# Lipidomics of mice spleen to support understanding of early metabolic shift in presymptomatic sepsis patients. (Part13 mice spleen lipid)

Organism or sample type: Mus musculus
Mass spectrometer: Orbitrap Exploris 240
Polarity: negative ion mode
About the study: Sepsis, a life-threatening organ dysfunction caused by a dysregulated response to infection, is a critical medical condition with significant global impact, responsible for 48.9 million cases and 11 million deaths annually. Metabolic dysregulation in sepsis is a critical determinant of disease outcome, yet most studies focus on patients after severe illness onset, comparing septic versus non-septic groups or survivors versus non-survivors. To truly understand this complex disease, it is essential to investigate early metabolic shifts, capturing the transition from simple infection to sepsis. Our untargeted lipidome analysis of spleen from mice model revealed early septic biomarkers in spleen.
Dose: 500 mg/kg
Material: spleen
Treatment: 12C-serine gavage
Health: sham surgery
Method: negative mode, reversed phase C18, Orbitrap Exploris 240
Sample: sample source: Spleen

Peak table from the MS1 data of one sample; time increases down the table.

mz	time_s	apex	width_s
231.932	828	1.3e5	16
1166.078	828	1.1e5	3
756.590	828	1.1e5	11
664.588	829	7.6e5	4
654.560	829	3.4e5	4
261.892	829	1.8e5	15
1324.106	829	1.5e5	5
1330.036	829	1.0e5	5
628.544	830	6.2e5	3
655.563	830	6.0e5	3
772.586	830	3.5e5	5
706.559	830	3.5e5	3
732.576	830	2.1e5	5
1248.133	830	1.1e5	4
1094.221	830	8.0e5	3
1091.222	830	7.1e5	3
1103.253	830	2.6e5	3
953.589	830	2.2e5	3
1102.255	830	2.2e5	3
1399.033	830	2.1e5	3
943.561	830	1.9e5	3
1058.633	830	1.8e5	4
927.676	830	1.7e5	5
939.642	830	1.7e5	3
1388.004	830	1.6e5	9
1012.202	830	1.5e5	3
933.530	830	1.4e5	3
938.631	830	1.3e5	3
1006.618	830	1.3e5	3
1052.616	830	1.2e5	3
1056.047	830	1.2e5	3
1021.576	830	1.2e5	3
462.116	830	1.1e5	3
616.224	830	1.0e5	13
990.647	831	4.8e5	5
1147.090	831	4.4e5	5
1173.227	831	4.2e5	3
1145.092	831	3.7e5	4
1060.241	831	3.3e5	3
1379.108	831	2.7e5	5
912.626	831	2.7e5	4
984.631	831	2.3e5	3
299.002	831	2.2e5	15
803.105	831	2.0e5	3
1122.237	831	1.9e5	4
1010.131	831	1.7e5	5
1114.228	831	1.7e5	4
867.649	831	1.6e5	4
1192.100	831	1.6e5	4
893.156	831	1.4e5	3
502.138	831	1.4e5	14
980.615	831	1.3e5	3
576.863	831	1.3e5	14
1074.602	831	1.3e5	3
1191.097	831	1.1e5	10
507.121	831	1.1e5	3
896.643	832	7.5e5	3
527.447	832	4.5e5	4
798.601	832	2.1e5	5
1162.227	832	1.6e5	4
1383.873	832	1.4e5	4
1266.230	832	3.2e5	7
1263.137	832	2.8e5	11
1247.216	832	2.5e5	3
1265.230	832	2.4e5	6
833.675	832	2.2e5	4
964.631	832	1.8e5	3
1303.211	832	1.4e5	13
607.328	832	1.4e5	8
263.889	832	1.3e5	13
1380.220	832	1.2e5	15
1270.224	832	9.9e4	5
848.614	833	1.6e5	3
1428.119	833	1.5e5	11
346.017	833	1.3e5	6
504.135	833	1.1e5	7
1423.178	833	1.0e5	3
703.582	834	5.7e5	3
806.608	834	4.5e5	5
779.492	834	4.3e5	2
769.463	834	3.9e5	2
771.461	834	2.8e5	3
789.521	834	2.5e5	3
804.582	834	2.4e5	3
1382.217	834	1.3e5	12
1332.162	835	7.3e5	6
664.588	835	6.2e5	4
1349.219	835	4.3e5	5
1342.193	835	3.8e5	5
288.936	835	2.2e5	52
372.901	835	1.6e5	9
1263.283	835	1.4e5	5
1039.234	836	6.8e5	3
1037.235	836	4.8e5	3
1011.200	836	3.9e5	5
203.074	836	3.6e5	4
1351.171	836	2.9e5	7
1027.246	836	2.9e5	3
1370.157	836	2.8e5	18
201.071	836	2.7e5	4
816.179	836	2.6e5	5
1390.171	836	2.4e5	4
1269.224	836	2.3e5	16
815.178	836	2.2e5	4
1281.293	836	2.0e5	4
1386.174	836	2.0e5	5
1373.183	836	1.6e5	5
1015.202	836	1.4e5	7
880.140	836	1.3e5	7
395.908	836	1.3e5	7
1346.228	836	7.9e5	4
241.056	836	7.6e5	3
1097.202	836	7.2e5	5
1273.305	836	6.5e5	4
951.232	836	6.4e5	3
1038.234	836	5.2e5	3
1101.258	836	3.0e5	3
935.111	836	2.8e5	3
1360.304	836	2.4e5	5
1260.287	836	2.2e5	5
871.693	836	2.2e5	5
1364.140	836	2.1e5	4
227.496	836	1.7e5	3
508.876	836	1.7e5	21
1184.197	836	1.6e5	4
792.142	836	1.4e5	6
521.083	837	6.6e5	3
1152.189	837	5.5e5	7
913.663	837	4.7e5	5
1102.256	837	4.3e5	3
1350.223	837	4.1e5	4
1156.185	837	2.4e5	7
1282.098	837	1.8e5	9
1192.225	837	1.7e5	5
581.526	837	1.5e5	7
254.917	837	1.4e5	9
1178.176	838	7.5e5	15
1151.189	838	4.2e5	8
671.099	838	1.2e5	6
1203.178	838	7.0e5	5
1181.182	838	1.8e5	3
1215.133	838	1.8e5	2
1381.218	838	1.5e5	18
1112.309	838	1.2e5	3
248.900	838	1.0e5	3
1183.268	839	6.8e5	3
1202.194	839	3.8e5	3
232.915	839	1.2e5	59
1213.223	839	1.1e5	3
371.901	839	1.1e5	32
1192.163	840	6.4e5	3
1277.101	840	4.1e5	11
1184.133	840	3.8e5	3
1182.126	840	1.7e5	3
807.610	840	1.9e5	4
1305.217	841	1.0e5	16
507.121	842	5.9e5	4
1328.043	842	2.3e5	4
995.077	842	1.9e5	8
207.837	842	1.7e5	12
1319.145	842	1.6e5	4
1154.163	842	7.0e5	3
1146.134	842	7.0e5	5
1120.242	842	6.2e5	3
1144.133	842	6.0e5	5
1125.208	842	4.7e5	5
970.192	842	4.4e5	5
1330.039	842	3.3e5	5
856.688	842	2.1e5	4
996.079	842	2.0e5	4
1038.235	842	1.7e5	5
1234.263	842	1.5e5	4
256.955	842	1.4e5	14
1340.072	842	1.4e5	5
341.049	842	1.4e5	16
1338.070	842	1.1e5	4
1114.227	843	2.6e5	5
637.589	843	1.9e5	6
820.643	843	1.3e5	6
803.105	843	9.8e4	7
789.144	844	6.0e5	4
1304.216	844	1.2e5	14
229.921	844	1.1e5	11
1415.156	844	1.1e5	9
1205.262	844	4.1e5	3
210.950	845	1.4e5	13
720.371	845	3.6e5	4
205.840	845	1.8e5	11
493.242	845	1.5e5	13
261.892	846	1.6e5	12
221.842	846	1.5e5	12
710.631	846	1.3e5	5
263.889	846	1.3e5	9
1268.072	846	1.2e5	4
695.594	846	1.2e5	3
215.868	846	1.1e5	12
808.622	846	1.1e5	4
678.604	847	4.3e5	4
692.620	847	3.7e5	4
1185.178	847	2.3e5	5
1204.100	847	2.2e5	5
1214.128	847	2.2e5	5
1270.071	847	2.1e5	3
756.591	847	2.0e5	6
668.575	847	1.8e5	3
682.591	847	1.6e5	3
935.111	847	1.4e5	3
669.579	847	1.4e5	3
1225.221	847	1.0e5	3
1153.191	847	7.3e5	5
1229.204	847	5.8e5	6
1151.197	847	4.8e5	5
1098.202	847	3.6e5	10
1148.145	847	3.4e5	3
1139.241	847	3.3e5	3
1180.204	847	2.5e5	5
652.589	847	2.0e5	3
1138.109	847	1.2e5	3
1150.138	848	4.6e5	3
1140.110	848	1.8e5	3
1371.168	848	1.7e5	9
832.646	849	3.8e5	4
910.659	849	3.0e5	4
1421.179	849	1.4e5	5
502.138	849	1.2e5	12
1344.163	849	1.0e5	7
225.897	849	1.0e5	13
1243.237	849	3.9e5	3
1320.256	849	2.8e5	3
1242.239	849	2.7e5	3
219.845	849	2.3e5	12
1241.237	849	2.2e5	4
1322.253	849	1.9e5	3
996.078	849	1.5e5	3
1364.215	849	1.5e5	3
1284.196	849	1.1e5	5
1210.259	850	2.9e5	11
521.082	851	2.2e5	7
888.669	851	1.8e5	5
1266.229	851	4.3e5	9
1268.228	851	3.8e5	9
1416.222	851	3.8e5	6
1265.229	851	3.1e5	12
1145.095	851	2.4e5	5
1018.740	851	2.4e5	3
1463.195	851	2.2e5	7
1438.165	851	1.5e5	5
758.605	851	1.2e5	5
241.057	852	6.2e5	4
965.195	852	6.1e5	9
1354.193	852	6.0e5	8
1347.325	852	5.7e5	4
1191.231	852	5.3e5	4
1056.246	852	3.5e5	3
1100.196	852	2.8e5	9
790.145	852	2.8e5	3
1099.272	852	2.7e5	4
1055.245	852	2.6e5	4
203.074	852	2.4e5	3
1334.305	852	2.2e5	5
368.889	852	1.8e5	74
1009.129	852	1.2e5	3
389.077	852	1.1e5	6
265.148	852	1.0e5	34
227.495	852	1.0e5	4
1348.325	853	7.9e5	4
203.087	853	5.9e5	5
1026.252	853	4.6e5	3
1025.251	853	4.4e5	4
1356.190	853	4.0e5	14
1335.306	853	3.6e5	4
1353.191	853	3.6e5	14
1100.273	853	3.3e5	4
789.144	853	3.0e5	4
1322.534	853	3.0e5	3
1063.653	853	2.5e5	4
876.680	853	2.4e5	3
875.145	853	2.2e5	8
678.604	853	2.2e5	4
297.153	853	1.9e5	439
1057.634	853	1.9e5	5
951.233	853	1.9e5	3
1434.321	853	1.8e5	4
1429.118	853	1.8e5	18
201.071	853	1.5e5	4
1442.166	853	1.3e5	5
1441.277	853	1.2e5	4
1476.120	853	1.2e5	6
1470.224	853	1.1e5	5
1315.199	853	1.1e5	7
1449.208	853	1.1e5	5
671.099	853	1.0e5	5
1420.245	853	6.1e5	5
1267.228	853	4.8e5	9
995.665	853	4.7e5	5
461.116	853	3.1e5	5
445.084	853	2.9e5	3
1460.201	853	2.9e5	22
849.661	853	2.6e5	5
1129.263	853	2.5e5	4
1464.196	853	1.8e5	5
989.648	853	1.7e5	5
507.121	853	1.5e5	6
917.648	853	1.5e5	5
943.651	853	1.2e5	5
1131.641	853	1.1e5	5
944.666	853	1.1e5	3
817.157	853	1.0e5	7
1337.274	854	2.4e5	4
1472.227	854	1.2e5	5
1376.249	854	9.9e4	5
1209.260	855	6.2e5	10
1064.657	855	1.2e5	5
226.966	855	2.1e5	224
210.950	855	1.6e5	12
225.897	855	1.3e5	12
595.100	855	1.1e5	3
1309.185	856	8.7e5	8
685.543	856	6.1e5	4
756.372	856	4.0e5	3
766.400	856	3.1e5	4
757.504	856	2.9e5	3
894.156	856	2.4e5	7
895.154	856	2.3e5	5
1253.212	856	2.3e5	7
684.546	856	1.6e5	3
1445.247	856	1.5e5	3
609.557	856	1.5e5	22
803.105	856	1.4e5	6
221.842	856	1.3e5	12
1430.121	856	1.3e5	27
753.531	856	1.3e5	3
239.949	856	1.2e5	7
760.367	856	1.1e5	3
1325.207	856	1.1e5	5
217.865	856	1.0e5	12
1355.190	857	4.9e5	19
1357.187	857	2.8e5	14
968.193	857	2.6e5	5
893.155	857	2.6e5	6
219.845	857	2.2e5	12
1143.205	857	1.6e5	8
1286.192	857	1.6e5	3
256.955	857	1.4e5	12
215.868	857	1.4e5	11
1428.109	857	1.3e5	7
1180.175	857	1.0e5	4
938.684	857	1.4e5	5
300.902	857	1.0e5	74
1257.287	859	8.2e5	4
1266.173	859	6.8e5	3
1277.212	859	5.0e5	4
1276.212	859	3.7e5	4
1256.150	859	2.1e5	3
743.604	859	1.1e5	3
1241.237	859	1.0e5	3
1258.152	859	3.7e5	4
1309.275	861	1.1e5	4
1372.174	861	2.3e5	13
502.137	862	1.5e5	7
421.226	862	1.2e5	107
781.507	863	7.1e5	4
791.536	863	4.5e5	4
806.595	863	4.4e5	4
1330.212	863	2.7e5	3
1397.234	863	2.5e5	6
762.578	863	2.2e5	4
646.612	863	1.6e5	4
205.840	863	1.5e5	7
914.688	863	1.4e5	5
859.523	863	1.3e5	3
786.630	863	1.2e5	3
1374.172	863	1.1e5	7
927.511	863	1.1e5	3
1458.204	863	2.6e5	18
493.241	863	1.8e5	12
718.616	863	1.8e5	3
299.002	863	1.6e5	12
1414.156	863	1.6e5	5
207.837	863	1.5e5	11
1267.230	863	1.5e5	10
1306.215	863	1.2e5	5
263.889	863	1.2e5	11
809.453	863	1.0e5	4
229.921	863	9.9e4	11
734.591	864	6.2e5	4
1421.175	864	3.5e5	8
992.661	864	2.9e5	5
261.892	864	1.8e5	11
1343.162	864	1.5e5	11
745.463	864	1.4e5	3
1453.257	864	1.3e5	5
755.491	864	1.2e5	3
873.676	865	4.4e5	3
1345.161	865	3.0e5	8
1370.161	865	2.8e5	23
1344.162	865	2.1e5	9
679.581	865	2.0e5	3
914.639	865	1.4e5	3
861.706	865	1.3e5	5
